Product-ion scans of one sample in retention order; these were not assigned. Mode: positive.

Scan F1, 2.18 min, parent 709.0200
350.831|172
355.040|548
418.978|117
608.184|604
609.089|999
663.187|230
665.103|390
676.247|544
677.282|837
690.354|266
691.348|741
692.293|169
693.901|121
699.912|121

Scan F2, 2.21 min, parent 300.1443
105.977|152
168.061|216
226.166|132
228.087|150
237.127|128
242.180|193
254.033|387
255.133|269
256.114|700
264.103|208
268.217|195
271.930|619
282.073|999
283.188|640

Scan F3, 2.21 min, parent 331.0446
145.104|444
181.065|158
183.044|51
186.058|702
199.075|72
207.044|203
225.055|681
227.034|57
243.066|244
251.034|174
258.098|80
269.045|604
287.055|999
331.046|366

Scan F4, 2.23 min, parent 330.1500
145.109|125
186.022|389
207.189|634
230.088|42
253.996|38
258.130|57
269.128|139
271.092|53
272.215|49
284.846|36
286.176|65
287.096|999
312.243|212
313.242|262

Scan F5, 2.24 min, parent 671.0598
313.079|178
354.956|999
515.113|240
523.158|152
590.398|130
591.217|131
612.626|171
627.228|205
628.629|140
638.983|161
652.386|688
653.269|411
654.083|202
656.330|163

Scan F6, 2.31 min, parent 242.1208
131.990|20
150.191|29
151.142|18
168.791|25
182.161|61
183.228|33
196.080|130
197.135|43
207.074|198
213.138|19
214.079|48
223.179|90
224.166|387
225.117|999

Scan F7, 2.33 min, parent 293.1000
131.989|20
160.096|999
197.006|341
215.035|821
215.783|13
229.059|13
243.020|170
247.087|117
261.050|806
262.090|20
275.047|465
275.971|12

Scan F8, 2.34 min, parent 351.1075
164.062|130
171.126|340
172.171|212
192.106|88
193.078|89
210.192|595
211.132|785
218.071|249
219.156|311
293.131|95
307.098|414
309.111|228
332.319|330
333.361|999

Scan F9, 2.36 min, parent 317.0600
162.137|84
202.095|103
208.051|57
225.112|62
234.908|101
256.293|269
261.062|87
270.194|74
271.113|283
280.862|51
289.145|190
298.099|124
299.097|999
300.236|99

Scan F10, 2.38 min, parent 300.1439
118.017|210
156.024|84
168.040|62
226.066|110
238.171|91
240.231|162
242.264|71
265.216|131
268.113|77
270.118|73
272.145|237
273.062|122
282.054|571
283.102|999

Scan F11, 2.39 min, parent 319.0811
110.065|961
130.066|160
136.127|149
148.995|144
155.061|425
163.117|312
164.123|241
188.071|275
202.058|326
256.097|999
272.175|342
273.130|133
284.091|388
302.103|614

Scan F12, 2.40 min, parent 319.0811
123.043|45
151.110|80
164.052|62
191.084|140
202.019|44
257.213|49
272.276|122
273.315|176
275.325|90
277.108|48
299.274|66
300.198|313
301.201|499
302.154|999

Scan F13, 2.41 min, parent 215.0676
83.040|140
96.979|128
101.010|252
118.960|999
137.058|22
165.103|109
183.038|50
185.133|28
197.113|40

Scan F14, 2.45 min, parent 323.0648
167.040|12
197.026|255
227.013|282
245.023|999
272.973|160
290.963|683
304.263|16
305.009|373

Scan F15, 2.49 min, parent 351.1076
104.992|991
115.094|111
122.103|114
123.044|103
171.120|968
172.124|320
181.794|97
186.995|999
192.096|364
193.099|129
210.129|222
211.134|133
237.053|92
258.263|88

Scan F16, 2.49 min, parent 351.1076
171.172|248
172.076|269
210.062|244
211.217|343
218.040|316
219.150|230
237.121|359
249.158|107
268.962|999
291.206|138
305.341|105
309.127|256
332.292|108
333.206|362

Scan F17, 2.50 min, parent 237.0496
104.057|522
105.144|40
118.932|175
149.013|37
158.996|73
163.072|92
163.983|48
171.155|154
172.069|74
177.117|48
179.001|58
190.994|66
205.019|999
220.022|52

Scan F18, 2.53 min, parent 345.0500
197.159|80
213.188|63
219.039|50
243.090|47
262.904|931
271.018|43
285.058|82
303.062|64
313.005|999
314.162|87
317.267|71
326.170|32
327.185|207
328.213|209

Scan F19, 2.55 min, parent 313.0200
154.980|340
195.129|424
225.257|370
227.076|720
231.212|782
239.218|902
245.141|301
253.292|523
254.240|289
255.251|998
269.155|814
271.251|311
281.289|311
295.257|999

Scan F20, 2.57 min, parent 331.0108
145.104|655
186.058|999
187.060|64
258.098|90
287.053|60
331.011|710

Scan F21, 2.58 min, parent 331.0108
145.111|159
185.907|442
207.142|235
208.085|130
247.934|122
249.079|479
253.152|122
257.294|95
271.128|183
273.253|111
286.958|378
299.059|999
312.260|119
313.208|373

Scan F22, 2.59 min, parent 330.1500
186.074|637
188.077|108
198.121|118
207.060|999
248.047|126
263.164|126
270.127|92
272.189|128
286.201|132
297.149|85
298.324|205
298.947|549
312.201|121
313.183|389

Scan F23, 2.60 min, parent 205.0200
85.008|23
104.043|53
105.109|27
109.088|13
117.057|31
131.060|16
140.997|15
144.918|107
148.937|149
164.055|16
172.188|20
173.069|41
188.010|999

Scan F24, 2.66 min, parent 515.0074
104.992|339
128.954|13
186.995|999
268.999|507

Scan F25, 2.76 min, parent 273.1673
108.944|111
126.068|96
153.040|96
161.078|342
184.969|115
186.101|936
189.190|109
191.098|195
198.169|163
230.967|108
241.197|217
245.197|999
255.261|329
256.195|96

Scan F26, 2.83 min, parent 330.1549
145.045|113
186.053|452
207.096|999
244.809|94
255.148|122
268.247|123
269.271|82
271.130|142
272.232|144
298.182|95
302.947|205
311.268|119
312.246|223
313.183|145

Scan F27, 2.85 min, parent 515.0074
311.958|239
329.155|123
378.815|200
399.171|155
403.275|116
427.459|150
433.069|233
438.178|124
455.111|173
483.166|123
496.449|509
497.251|999
498.265|296
506.270|234

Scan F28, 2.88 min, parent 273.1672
133.131|486
138.876|101
141.055|140
181.113|102
199.023|136
205.143|123
213.180|117
215.144|233
227.186|369
241.183|157
245.280|330
250.114|142
255.238|999
256.188|191

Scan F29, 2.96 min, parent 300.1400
136.987|33
157.005|57
168.099|57
240.062|76
241.130|129
254.079|77
258.291|34
259.141|231
268.167|41
273.013|35
277.226|34
282.142|316
283.100|999
283.759|49

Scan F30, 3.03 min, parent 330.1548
145.122|50
186.068|327
207.199|999
258.128|101
269.338|60
270.224|85
272.065|136
297.202|140
298.149|354
302.891|310
311.270|118
312.292|227
313.286|133
320.951|127

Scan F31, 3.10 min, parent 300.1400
133.075|25
183.153|37
205.165|31
207.993|25
240.129|44
254.318|35
255.088|43
259.047|143
264.198|120
265.149|51
268.195|73
271.896|56
282.092|81
283.002|999

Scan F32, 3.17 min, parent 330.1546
145.019|94
186.041|473
206.998|999
269.136|89
270.104|111
271.193|68
272.162|119
297.116|376
298.094|775
302.875|283
311.350|133
312.189|304
313.072|184
320.769|172

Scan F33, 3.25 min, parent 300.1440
121.127|98
164.933|73
168.087|238
178.127|65
200.139|85
207.218|114
242.130|131
243.803|67
258.970|273
264.128|84
268.222|174
272.260|216
282.347|752
283.245|999

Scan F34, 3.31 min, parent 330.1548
145.063|76
185.969|388
207.088|999
268.244|73
269.130|121
270.203|202
271.187|264
272.165|112
297.004|85
298.069|293
311.220|138
312.231|270
313.214|151
320.901|163

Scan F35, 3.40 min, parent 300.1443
86.084|230
155.847|72
168.140|118
193.165|96
202.178|79
231.055|71
239.852|67
241.020|60
243.211|98
254.214|81
255.252|101
282.109|638
283.158|999
285.311|62

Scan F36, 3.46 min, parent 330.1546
145.107|90
185.962|355
207.042|999
258.174|53
268.273|114
269.235|80
270.227|121
271.220|430
272.146|90
295.173|62
311.219|114
312.182|250
313.169|121
320.751|137

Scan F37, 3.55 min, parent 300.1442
86.121|312
168.186|98
169.200|120
180.185|123
186.157|81
192.956|167
200.021|170
212.209|171
241.121|232
242.075|90
257.840|88
265.217|110
282.279|212
283.147|999

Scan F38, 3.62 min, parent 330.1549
85.085|170
145.093|76
185.935|181
207.075|679
253.919|50
258.128|94
268.279|67
271.144|999
272.280|101
302.921|177
311.255|65
312.248|152
313.167|151
320.865|77

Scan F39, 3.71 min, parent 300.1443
169.088|39
177.106|37
195.060|180
205.241|50
241.204|68
250.243|37
259.145|74
264.192|169
265.149|118
266.253|59
271.269|162
281.300|204
282.276|688
283.183|999

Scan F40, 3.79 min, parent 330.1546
145.011|133
186.055|256
187.079|73
207.053|999
253.024|116
254.023|133
258.014|63
268.152|142
271.094|247
302.842|235
311.200|83
312.184|76
313.069|196
320.789|122

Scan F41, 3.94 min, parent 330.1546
186.086|399
207.126|999
256.285|54
258.250|72
268.242|233
269.264|87
272.291|115
284.247|58
295.161|99
302.888|144
311.367|89
312.283|137
313.333|225
320.920|79

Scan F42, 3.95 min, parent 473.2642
325.202|95
342.996|88
377.308|93
409.099|128
413.311|203
415.183|96
427.349|95
431.741|114
437.287|469
449.850|98
454.404|155
455.264|999
456.190|95
464.892|79

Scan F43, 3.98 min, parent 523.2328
348.394|217
405.167|78
435.393|96
441.254|132
463.295|370
465.260|999
481.962|203
482.838|117
495.869|256
500.567|94
504.599|196
505.322|500
506.451|104
514.983|113

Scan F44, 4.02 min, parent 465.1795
331.087|49
369.201|12
377.025|31
387.084|652
409.021|967
429.321|16
433.070|999
447.256|71

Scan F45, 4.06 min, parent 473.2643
119.086|793
152.153|319
174.790|423
208.257|381
292.803|517
312.677|389
326.405|461
357.147|770
390.263|444
409.175|975
431.833|589
447.099|375
449.850|999
457.465|468

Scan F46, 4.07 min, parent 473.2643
247.076|177
341.128|206
343.211|219
356.989|301
409.249|247
410.484|259
415.149|414
427.430|415
431.967|250
437.403|532
454.362|507
455.371|999
456.285|187
473.266|179

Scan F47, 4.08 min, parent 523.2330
390.861|41
403.230|40
423.370|46
462.912|179
464.081|97
465.172|999
478.838|87
481.655|66
482.484|73
487.316|98
495.895|97
504.441|50
505.241|204
506.165|48

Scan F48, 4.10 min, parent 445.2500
138.992|71
145.104|38
179.035|195
298.842|40
300.145|61
316.857|209
326.854|100
356.901|709
387.781|83
405.791|999
415.786|522
421.770|75
427.322|54
445.244|553

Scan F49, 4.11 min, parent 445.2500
197.121|57
299.224|49
303.106|44
329.200|77
341.106|112
357.218|89
382.070|46
385.281|55
387.154|53
401.299|48
409.227|245
427.221|999
428.956|961
436.762|82

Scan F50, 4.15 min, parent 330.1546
116.034|39
145.084|75
185.953|354
207.013|999
257.889|62
268.189|159
270.992|55
272.030|106
295.148|45
298.130|43
311.214|62
312.172|106
313.064|341
315.137|65

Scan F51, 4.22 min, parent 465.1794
331.062|54
377.072|28
387.105|684
408.148|34
409.036|823
433.061|999
447.247|25

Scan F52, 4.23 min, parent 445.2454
138.993|131
145.105|92
179.035|236
267.969|97
300.143|128
316.858|397
326.854|220
356.901|776
375.742|64
387.779|77
405.791|999
415.786|474
427.318|65
445.244|569

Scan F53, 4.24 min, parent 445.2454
189.129|61
195.139|93
285.101|84
301.178|93
313.216|74
333.093|90
385.294|158
399.360|143
403.039|59
409.397|274
419.043|57
427.285|999
429.033|849
436.745|87

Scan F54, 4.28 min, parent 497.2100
97.005|180
149.036|60
167.047|83
189.031|197
197.057|525
241.063|137
245.094|999
301.156|373
370.186|98
391.107|65
401.209|559
419.220|168
440.132|107
447.170|126

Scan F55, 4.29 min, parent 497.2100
196.982|120
245.055|17
301.201|29
370.193|34
371.246|27
401.177|459
409.130|22
419.151|999
439.102|47
440.131|200
441.102|103
447.116|237
465.144|524
479.156|261

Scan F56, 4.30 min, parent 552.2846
283.137|54
327.290|86
379.296|69
409.237|34
437.984|35
454.269|31
465.142|999
491.688|33
508.857|38
516.247|44
524.881|34
533.326|337
534.268|176
535.063|81

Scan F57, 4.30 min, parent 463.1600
147.117|18
177.031|12
275.008|159
351.039|198
407.102|999
463.164|342

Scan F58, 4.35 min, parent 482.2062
129.098|187
140.036|222
181.032|217
206.195|267
245.095|310
285.196|232
339.250|940
409.115|999
441.240|235
465.176|843

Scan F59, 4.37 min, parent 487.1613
244.222|101
265.286|106
307.372|126
371.232|142
423.225|145
426.507|153
429.271|123
431.250|113
442.349|101
443.344|151
451.208|133
468.442|107
469.329|999
470.324|111

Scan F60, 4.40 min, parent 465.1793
331.163|46
377.141|28
387.176|613
408.172|33
409.124|529
433.130|999
447.292|12

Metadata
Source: Homo sapiens
Acquired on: LTQ Velos ETD
Clinical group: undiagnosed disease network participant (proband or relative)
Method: LC-MS/MS lipidomics, positive mode
Material: blood plasma
Study: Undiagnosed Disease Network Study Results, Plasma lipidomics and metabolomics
